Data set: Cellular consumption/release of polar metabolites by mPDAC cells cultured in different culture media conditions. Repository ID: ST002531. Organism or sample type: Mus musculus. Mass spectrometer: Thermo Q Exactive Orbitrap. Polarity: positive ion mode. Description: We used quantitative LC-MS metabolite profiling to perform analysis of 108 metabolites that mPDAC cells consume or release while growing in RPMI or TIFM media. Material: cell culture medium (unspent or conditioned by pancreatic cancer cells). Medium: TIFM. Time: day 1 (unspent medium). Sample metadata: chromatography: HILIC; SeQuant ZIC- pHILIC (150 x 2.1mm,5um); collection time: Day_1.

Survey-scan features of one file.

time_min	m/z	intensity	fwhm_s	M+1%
7.67	264.963	5.5e4	11	-
7.67	201.666	5.0e4	6	-
7.67	439.990	4.9e4	7	-
7.67	209.154	4.7e4	16	-
7.67	146.712	4.6e4	8	-
7.67	205.904	4.5e4	8	-
7.67	232.191	4.3e4	26	-
7.69	356.219	5.9e5	14	21
7.69	144.102	4.9e5	17	-
7.69	158.154	4.8e5	37	13
7.69	455.422	2.0e5	14	33
7.69	212.104	1.9e5	12	-
7.69	313.177	1.8e5	84	-
7.69	130.074	1.4e5	8	-
7.69	227.140	8.9e4	17	-
7.69	187.108	8.3e4	19	-
7.69	464.333	8.2e4	7	-
7.69	268.015	7.7e4	12	-
7.69	173.117	7.3e4	23	-
7.69	125.091	7.0e4	23	-
7.69	120.066	6.6e4	46	-
7.69	234.186	5.9e4	35	-
7.69	186.124	5.7e4	12	-
7.69	85.225	5.3e4	19	-
7.69	360.172	5.3e4	8	-
7.69	97.533	4.8e4	19	-
7.69	119.328	4.7e4	12	-
7.69	167.082	4.5e4	22	-
7.69	272.151	4.3e4	12	-
7.71	212.106	2.2e5	14	-
7.71	159.494	1.7e5	10	-
7.71	522.873	1.1e5	30	-
7.71	335.042	1.0e5	8	-
7.71	243.120	1.0e5	12	-
7.71	202.043	9.6e4	17	-
7.71	212.128	9.5e4	13	-
7.71	662.502	9.5e4	14	-
7.71	273.101	9.1e4	8	-
7.71	279.160	8.1e4	26	-
7.71	261.160	7.9e4	16	-
7.71	212.082	7.2e4	6	-
7.71	360.180	6.4e4	17	-
7.71	130.097	6.3e4	6	-
7.71	271.362	5.9e4	14	-
7.71	224.283	5.8e4	8	-
7.71	213.113	5.2e4	11	-
7.71	79.115	5.1e4	8	-
7.71	138.065	4.8e4	16	-
7.71	130.864	4.7e4	10	-
7.71	211.765	4.3e4	17	-
7.71	312.402	3.8e4	17	-
7.73	118.083	9.7e5	12	-
7.73	204.108	1.8e5	13	-
7.73	212.087	1.8e5	12	-
7.73	118.095	1.7e5	14	-
7.73	616.177	8.2e4	34	-
7.73	215.103	7.3e4	19	-
7.73	145.986	6.7e4	26	-
7.73	208.134	6.7e4	11	-
7.73	184.732	5.5e4	12	-
7.73	384.581	5.2e4	14	-
7.73	85.229	4.6e4	7	-
7.75	162.051	1.5e5	13	-
7.75	315.159	1.4e5	16	-
7.75	166.073	1.3e5	22	-
7.75	132.077	1.3e5	23	-
7.75	164.130	1.2e5	11	-
7.75	226.108	1.0e5	20	-
7.75	96.081	8.6e4	13	-
7.75	246.170	6.7e4	25	-
7.75	231.124	5.4e4	13	-
7.75	300.202	5.3e4	34	-
7.75	113.241	4.4e4	8	-
7.75	106.000	4.2e4	10	-
7.77	118.097	2.4e5	10	-
7.77	250.115	2.2e5	11	-
7.77	212.085	2.1e5	18	-
7.77	224.129	1.1e5	20	-
7.77	104.067	9.8e4	48	-
7.77	100.076	7.7e4	20	-
7.77	142.123	5.2e4	7	-
7.77	177.124	4.7e4	7	-
7.79	415.212	2.5e5	97	-
7.79	300.244	1.7e5	13	-
7.79	216.050	9.0e4	8	-
7.79	242.159	7.3e4	7	-
7.79	90.055	7.0e4	8	-
7.79	252.145	6.9e4	7	-
7.79	405.201	6.1e4	5	-
7.79	221.093	6.1e4	8	-
7.79	253.123	6.0e4	8	-
7.79	185.165	5.6e4	5	-
7.79	238.032	5.6e4	7	-
7.79	192.160	5.1e4	7	-
7.79	213.143	5.1e4	13	-
7.79	297.218	4.3e4	34	-
7.81	175.023	2.2e5	12	-
7.81	153.041	1.3e5	8	-
7.81	177.070	6.0e4	8	-
7.81	242.125	4.1e4	10	-
7.83	152.102	4.0e5	12	-
7.83	188.958	3.8e4	11	-
7.85	132.068	2.6e5	11	-
7.85	197.005	1.2e5	10	-
7.85	180.088	6.0e4	12	-
7.85	142.087	5.9e4	7	-
7.87	74.079	7.0e5	5	-
7.87	128.954	4.4e5	47	-
7.89	257.125	1.9e5	12	-
7.89	104.073	1.7e5	6	-
7.89	267.159	1.6e5	14	-
7.89	201.088	1.4e5	38	-
7.89	220.134	1.2e5	10	-
7.89	175.072	1.1e5	8	-
7.89	168.946	8.8e4	7	-
7.89	416.216	7.2e4	7	-
7.91	152.057	3.0e5	12	-
7.91	226.149	2.7e5	23	-
7.91	400.888	2.0e5	46	-
7.91	438.380	9.4e4	32	-
7.91	84.064	8.8e4	53	-
7.93	212.140	4.8e5	150	-
7.93	152.048	4.7e5	106	-
7.93	122.093	4.6e5	5	-
7.93	185.093	3.5e5	52	-
7.93	119.080	2.1e5	5	-
7.93	199.145	1.4e5	5	-
7.95	182.112	5.3e5	12	-
7.95	116.104	3.9e5	8	-
7.95	116.052	3.4e5	13	-
7.95	74.239	1.2e5	10	-
7.95	76.076	8.6e4	8	-
7.97	284.100	5.1e5	14	-
7.97	121.096	4.0e5	9	-
7.97	158.101	3.3e5	14	-
7.97	322.911	1.6e5	25	-
7.97	211.765	1.4e5	16	-
7.97	139.018	1.4e5	22	-
7.97	82.647	1.0e5	6	-
7.97	222.113	9.8e4	24	-
7.99	121.099	9.5e5	5	-
7.99	116.062	7.7e5	12	-
7.99	160.035	3.2e5	10	-
7.99	424.004	2.4e5	33	-
7.99	195.122	2.2e5	41	-
7.99	306.082	2.1e5	12	-
7.99	437.022	1.8e5	15	-
7.99	256.782	1.6e5	14	-
7.99	197.555	1.2e5	17	-
7.99	117.451	1.2e5	12	-
7.99	79.115	1.2e5	17	-
7.99	89.217	1.2e5	21	-
8.01	241.168	9.6e5	11	-
8.01	122.085	8.8e5	9	-
8.01	424.037	3.5e5	8	-
8.01	165.105	3.4e5	13	-
8.01	194.049	2.8e5	15	-
8.01	662.501	2.3e5	15	-
8.01	453.406	1.9e5	19	-
8.01	238.181	1.6e5	72	-
8.01	232.648	1.3e5	18	-
8.01	113.241	1.2e5	19	-
8.01	73.611	1.1e5	15	-
8.01	90.043	1.0e5	14	-
8.01	72.699	9.6e4	14	-
8.01	71.804	9.1e4	5	-
8.01	74.540	8.3e4	13	-
8.03	166.108	3.0e5	98	-
8.03	159.551	2.3e5	17	-
8.03	111.360	2.3e5	14	-
8.03	332.186	1.7e5	12	-
8.03	360.174	1.4e5	19	-
8.03	237.907	1.3e5	19	-
8.03	152.945	1.2e5	18	-
8.03	88.780	1.1e5	11	-
8.03	74.244	9.7e4	15	-
8.03	90.458	9.5e4	18	-
8.03	75.805	9.0e4	11	-
8.05	332.176	6.7e5	12	-
8.05	432.239	5.0e5	95	-
8.05	354.203	4.1e5	14	-
8.05	637.978	3.6e5	11	-
8.05	865.307	2.2e5	22	-
8.05	73.075	2.0e5	9	-
8.05	250.889	2.0e5	19	-
8.05	216.328	2.0e5	13	-
8.05	411.559	1.8e5	14	-
8.05	188.445	1.5e5	21	-
8.05	107.608	1.5e5	11	-
8.05	245.199	1.5e5	14	-
8.05	98.002	1.3e5	13	-
8.05	158.611	1.3e5	17	-
8.05	97.533	1.3e5	21	-
8.05	85.228	1.1e5	13	-
8.05	179.950	1.1e5	12	-
8.05	81.562	1.1e5	21	-
8.05	86.420	9.9e4	19	-
8.05	80.150	9.3e4	10	-
8.07	99.056	4.7e5	88	-
8.07	121.078	4.0e5	13	-
